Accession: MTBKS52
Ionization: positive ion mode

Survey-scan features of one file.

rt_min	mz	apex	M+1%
7.97	130.009	1.7e1	-
7.97	299.234	4.9e1	-
7.97	511.274	3.0e1	-
7.97	115.964	2.2e1	-
7.97	231.056	1.8e1	-
7.98	485.286	3.8e1	-
7.99	548.295	2.0e1	-
8.02	139.985	2.0e1	-
8.03	141.960	4.8e1	-
8.03	158.003	3.0e1	-
8.05	111.984	2.5e1	-
8.05	114.971	1.8e1	-
8.08	557.163	2.6e1	35
8.08	169.977	1.8e1	-
8.08	186.956	4.1e1	-
8.08	157.998	3.2e1	-
8.11	130.009	1.8e1	-
8.13	130.967	6.3e1	-
8.13	139.989	1.6e1	-
8.16	149.021	2.4e1	-
8.18	141.958	5.0e1	-
8.19	115.964	1.8e1	-
8.19	111.983	2.2e1	-
8.23	139.985	1.8e1	-
8.26	141.959	6.2e1	-
8.30	139.989	2.2e1	-
8.31	102.011	1.6e1	-
8.34	112.960	1.9e1	-
8.35	228.195	7.0e1	-
8.35	158.001	3.4e1	-
8.35	143.965	1.6e1	-
8.36	139.983	2.0e1	-
8.37	228.191	5.1e1	-
8.39	100.508	2.0e1	-
8.40	128.953	5.6e1	-
8.42	169.974	1.8e1	-
8.46	115.963	2.0e1	-
8.46	186.956	4.8e1	-
8.47	139.987	2.7e1	-
8.47	547.286	2.5e1	-
8.48	130.006	1.9e1	-
8.50	324.215	4.8e1	-
8.51	102.013	1.6e1	-
8.52	130.966	6.0e1	-
8.52	113.964	6.1e1	-
8.53	115.968	2.2e1	-
8.54	141.962	5.6e1	-
8.55	112.015	5.0e1	-
8.56	497.311	1.7e1	-
8.57	182.980	1.6e1	-
8.58	100.509	1.8e1	-
8.59	186.954	3.9e1	-
8.61	110.017	3.0e1	-
8.61	387.180	1.9e1	-
8.62	141.958	5.1e1	-
8.63	115.964	1.8e1	-
8.63	113.965	5.8e1	-
8.66	102.088	1.7e1	-
8.68	186.958	3.9e1	-
8.70	143.959	1.6e1	-
8.75	128.951	5.4e1	-
8.77	100.508	1.9e1	-
8.79	159.966	1.6e1	-
8.79	186.952	3.7e1	-
8.79	111.986	2.6e1	-
8.80	157.999	2.6e1	-
8.85	111.520	2.1e1	-
8.85	145.930	1.6e1	-
8.85	230.251	1.8e1	-
8.87	128.952	5.9e1	-
8.90	275.202	3.7e1	-
8.90	139.988	2.0e1	-
8.92	158.002	3.1e1	-
8.93	288.287	3.8e1	-
8.94	288.292	2.3e1	-
8.95	130.008	1.9e1	-
8.96	111.522	2.2e1	-
8.96	141.959	5.4e1	-
8.96	112.960	1.6e1	-
8.98	115.964	2.4e1	-
9.00	111.982	2.2e1	-
9.02	100.509	1.6e1	-
9.05	110.017	2.8e1	-
9.05	139.985	2.4e1	-
9.07	141.959	4.7e1	-
9.10	268.127	2.3e1	-
9.10	154.997	1.6e1	-
9.11	410.156	6.1e1	-
9.11	147.066	3.9e1	-
9.11	792.363	2.2e1	-
9.11	111.522	1.6e1	-
9.12	796.338	3.8e1	-
9.12	157.999	3.1e1	-
9.12	828.249	2.0e1	-
9.12	281.100	6.3e1	-
9.12	487.088	4.1e1	-
9.13	425.131	7.4e1	-
9.13	486.095	6.5e1	-
9.13	426.141	2.1e1	-
9.14	791.367	7.4e1	-
9.14	369.164	7.2e1	-
9.14	795.332	6.9e1	-
9.14	467.231	6.4e1	-
9.14	489.221	6.2e1	-
9.14	263.093	1.6e1	-
9.15	141.956	3.6e1	-
9.16	419.222	4.6e1	-
9.17	115.965	1.9e1	-
9.18	288.284	8.1e1	25
9.21	141.961	5.8e1	-
9.21	186.957	5.0e1	-
9.22	111.984	2.4e1	-
9.24	111.981	1.7e1	-
9.28	115.962	2.2e1	-
9.29	141.960	5.7e1	-
9.29	130.006	2.0e1	-
9.32	139.986	2.5e1	-
9.33	128.951	4.6e1	-
9.35	184.982	2.1e1	-
9.41	288.288	3.5e1	-
9.42	158.001	3.1e1	-
9.44	111.980	2.2e1	-
9.45	130.966	4.8e1	-
9.45	141.958	4.2e1	-
9.49	316.283	4.7e1	-
9.50	186.959	3.8e1	-
9.52	111.519	2.2e1	-
9.56	139.989	2.4e1	-
9.58	158.004	2.6e1	-
9.58	241.882	1.8e1	-
9.59	115.963	1.9e1	-
9.60	154.990	2.1e1	-
9.65	128.951	4.6e1	-
9.67	130.966	4.9e1	-
9.68	184.983	1.6e1	-
9.69	194.115	1.7e1	-
9.69	182.987	1.7e1	-
9.71	111.520	1.6e1	-
9.73	943.879	3.6e1	-
9.73	943.284	1.6e1	-
9.75	1179.117	4.7e1	154
9.75	952.875	2.0e1	-
9.76	1191.362	5.3e1	83
9.76	1178.851	2.3e1	-
9.76	947.297	2.2e1	-
9.76	1183.381	2.0e1	-
9.76	154.990	1.9e1	-
9.76	1184.829	1.7e1	-
9.77	141.961	5.2e1	-
9.77	1191.601	4.9e1	-
9.77	953.088	4.9e1	-
9.77	953.885	2.7e1	-
9.77	947.490	2.5e1	-
9.77	1187.367	1.7e1	-
9.77	954.673	1.7e1	-
9.78	953.293	5.7e1	-
9.78	943.896	5.2e1	-
9.78	944.084	4.4e1	-
9.78	1192.122	2.8e1	-
9.78	947.091	2.2e1	-
9.78	1190.871	2.2e1	195
9.78	953.486	4.9e1	-
9.78	944.679	2.9e1	-
9.78	954.856	1.7e1	-
9.78	275.204	1.7e1	-
9.80	943.690	5.1e1	-
9.80	1191.846	2.6e1	-
9.81	1191.098	3.4e1	-
9.81	953.690	2.6e1	-
9.81	143.961	1.6e1	-
9.85	113.964	6.5e1	-
9.85	115.964	2.4e1	-
9.86	953.483	1.8e1	-
9.92	186.957	4.3e1	-
9.93	128.954	4.8e1	-
9.96	158.002	2.6e1	-
9.96	159.967	1.6e1	-
9.98	141.959	5.6e1	-
9.98	113.963	5.2e1	-
9.99	387.190	4.6e1	-
9.99	139.985	2.8e1	-
10.00	111.982	2.2e1	-
10.02	241.885	2.5e1	-
10.04	113.016	1.6e1	-
10.05	139.990	2.6e1	-
10.06	115.961	2.0e1	-
10.09	461.263	4.0e1	-
10.09	502.266	2.5e1	-
10.10	437.196	1.9e1	32
10.11	446.250	5.9e1	-
10.15	154.991	2.2e1	-
10.16	135.115	3.9e1	-
10.16	111.519	2.1e1	-
10.17	115.966	2.1e1	-
10.17	143.961	2.0e1	-
10.17	182.974	2.0e1	-
10.18	337.232	7.2e1	-
10.18	110.017	3.3e1	-
10.18	361.306	2.0e1	-
10.18	293.213	1.6e1	-
10.19	297.246	2.6e1	-
10.19	145.941	1.6e1	-
10.20	186.959	3.7e1	-
10.20	157.999	2.7e1	-
10.21	130.005	1.8e1	-
10.22	141.958	4.1e1	-
10.22	277.220	1.9e1	-
10.24	158.004	2.9e1	-
10.24	115.962	2.6e1	-
10.25	191.179	3.5e1	-
10.26	341.269	1.9e1	-
10.27	390.321	6.7e1	-
10.27	346.299	6.4e1	-
10.28	135.118	5.4e1	-
10.28	368.641	2.5e1	60
10.28	347.297	2.1e1	-
10.29	297.241	2.6e1	31
10.29	151.097	1.7e1	-
10.30	186.955	2.7e1	-
10.31	571.240	5.0e1	-
10.31	158.002	2.1e1	-
10.32	515.312	7.1e1	-
10.32	1045.502	1.9e1	-
10.32	734.289	1.9e1	-
10.32	149.131	1.7e1	-
10.33	515.320	8.1e1	-
10.33	243.207	5.0e1	-
10.33	1375.701	3.4e1	-
10.33	1045.015	3.3e1	-
10.33	1371.772	2.8e1	-
10.33	615.291	2.8e1	-
10.33	309.203	2.6e1	-
10.33	575.257	2.5e1	-
10.33	1406.627	2.3e1	-
10.33	728.282	2.0e1	-
10.33	1382.688	1.8e1	-
10.33	368.146	8.3e1	-
10.33	1043.503	4.4e1	100
10.33	1042.487	3.3e1	-
10.33	722.425	2.9e1	-
10.33	716.324	2.2e1	-
10.33	365.645	1.7e1	-
10.34	733.288	4.9e1	-
10.34	243.211	4.1e1	-
10.34	707.321	3.3e1	-
10.34	728.266	2.6e1	-
10.34	479.295	1.6e1	-
10.35	358.156	1.8e1	-
10.37	158.006	3.0e1	-
10.39	381.258	6.7e1	-
10.39	111.522	2.5e1	-
10.40	151.100	1.7e1	-
10.41	474.245	2.9e1	-
10.41	376.306	2.5e1	-
10.43	158.001	1.8e1	-
10.43	169.972	1.6e1	-
10.44	432.209	2.2e1	-
10.46	111.982	1.5e1	-
10.48	141.958	5.0e1	-
10.48	128.949	3.5e1	-
10.49	335.259	6.5e1	-
10.49	181.124	1.8e1	-
10.49	154.993	1.6e1	-
10.49	617.226	3.0e1	-
10.49	240.096	1.8e1	-
10.50	452.240	4.7e1	-
10.50	139.988	3.0e1	-
10.50	412.205	2.8e1	-
10.50	213.144	1.7e1	-
10.51	521.271	8.4e1	-
10.51	240.103	2.6e1	-
10.52	128.953	3.2e1	-
10.52	184.981	2.0e1	-
10.54	143.961	1.9e1	-
10.57	729.295	2.0e1	-
10.58	668.335	2.3e1	-
10.58	426.266	2.2e1	-
10.58	366.649	2.0e1	-
10.59	1353.727	4.4e1	105
10.59	569.238	3.9e1	-
10.59	286.118	2.8e1	-
10.59	716.329	2.6e1	-
10.59	731.774	2.2e1	-
10.59	1408.635	1.6e1	-
10.60	368.139	6.5e1	-
10.60	723.436	5.8e1	-
10.60	1042.509	5.7e1	-
10.60	1376.729	4.9e1	83
10.60	779.290	2.4e1	46
10.60	1372.738	1.8e1	-
10.60	1042.995	6.2e1	127
10.60	1375.703	5.8e1	63
10.60	336.262	5.6e1	26
10.60	707.322	4.3e1	-
10.60	1271.638	2.0e1	78
10.60	796.232	1.6e1	-
10.61	1043.513	7.1e1	105
10.61	715.316	5.1e1	-
10.61	1370.766	5.0e1	80
10.61	673.293	3.2e1	-
10.61	293.211	3.2e1	-
10.61	285.117	2.4e1	-
10.61	703.324	2.1e1	-
10.62	355.272	5.4e1	-
10.62	733.275	4.4e1	-
10.62	615.294	1.6e1	-
10.63	366.142	5.8e1	-
10.64	595.286	6.3e1	42
10.64	577.267	3.8e1	-
10.65	595.274	6.9e1	-
10.65	468.300	5.5e1	-
10.66	186.958	3.2e1	-
10.66	469.131	2.0e1	-
10.69	498.261	2.0e1	-
10.70	143.962	1.9e1	-
10.70	112.519	1.8e1	-
10.71	158.003	2.9e1	-
10.71	115.962	2.6e1	-
10.71	128.953	3.4e1	-
10.71	694.409	1.9e1	-
10.73	469.142	1.9e1	-
10.74	412.206	3.7e1	-
10.75	452.238	5.7e1	-
10.75	617.239	2.2e1	-
10.76	492.264	7.9e1	-
10.76	184.984	1.9e1	-
10.78	115.965	2.3e1	-
10.78	112.515	1.9e1	-
10.78	143.960	1.8e1	-
10.79	128.949	3.5e1	-
10.79	111.982	1.7e1	-
10.80	113.965	5.7e1	-
10.83	158.003	2.4e1	-
10.85	141.958	4.3e1	-
10.86	128.953	2.7e1	-
10.87	158.962	7.5e1	-
10.88	113.961	4.3e1	-
10.94	335.257	1.7e1	-
10.97	158.007	2.1e1	-
10.97	259.210	1.7e1	-
10.98	110.016	3.3e1	-
10.98	186.963	3.3e1	-
10.98	331.129	2.4e1	-
10.98	349.144	1.7e1	-
10.98	333.139	3.0e1	-
10.98	259.200	2.0e1	-
10.99	141.962	5.7e1	-
10.99	184.985	2.7e1	-
11.00	595.275	4.9e1	-
11.02	141.958	4.7e1	-
11.02	578.267	3.4e1	-
11.03	130.969	2.7e1	-
11.03	775.419	2.7e1	-
11.04	158.964	5.8e1	-
11.04	100.509	3.2e1	-
11.04	128.950	3.0e1	-
11.04	335.263	2.1e1	-
11.04	494.323	2.0e1	-
11.04	158.002	1.7e1	-
11.04	430.883	2.5e1	-
11.05	432.882	2.4e1	-
11.09	130.965	1.9e1	-
11.09	775.406	3.0e1	-
11.10	355.282	3.3e1	-
11.10	184.992	2.3e1	-
11.11	110.017	3.0e1	-
11.11	661.386	2.6e1	-
11.11	701.348	2.3e1	-
11.13	307.189	1.8e1	-
11.14	488.248	4.2e1	-
11.14	368.148	1.7e1	-
11.15	559.170	4.4e1	-
11.15	158.005	2.2e1	-
11.15	527.231	8.5e1	30
11.15	229.044	2.0e1	-
11.16	1009.486	7.7e1	55
11.16	558.169	5.8e1	-
11.16	259.203	3.0e1	-
11.16	560.164	2.1e1	-
11.17	506.259	6.0e1	-
11.17	467.119	2.5e1	-
11.17	560.177	1.9e1	-
11.20	186.959	3.3e1	-
11.20	143.959	2.4e1	-
11.20	158.000	2.2e1	-
11.21	500.278	1.8e1	-
11.22	139.990	3.1e1	-
11.22	577.213	1.9e1	-
11.23	291.195	4.4e1	-
11.23	494.321	2.9e1	-
11.23	955.564	2.7e1	-
11.23	998.608	1.8e1	-
11.24	534.207	2.4e1	-
11.24	1353.056	2.3e1	-
11.25	1014.775	2.8e1	-
11.25	1352.398	2.6e1	-
11.26	997.607	3.6e1	-
11.26	1352.698	3.4e1	-
11.26	1357.693	2.1e1	-
11.26	140.999	1.8e1	-
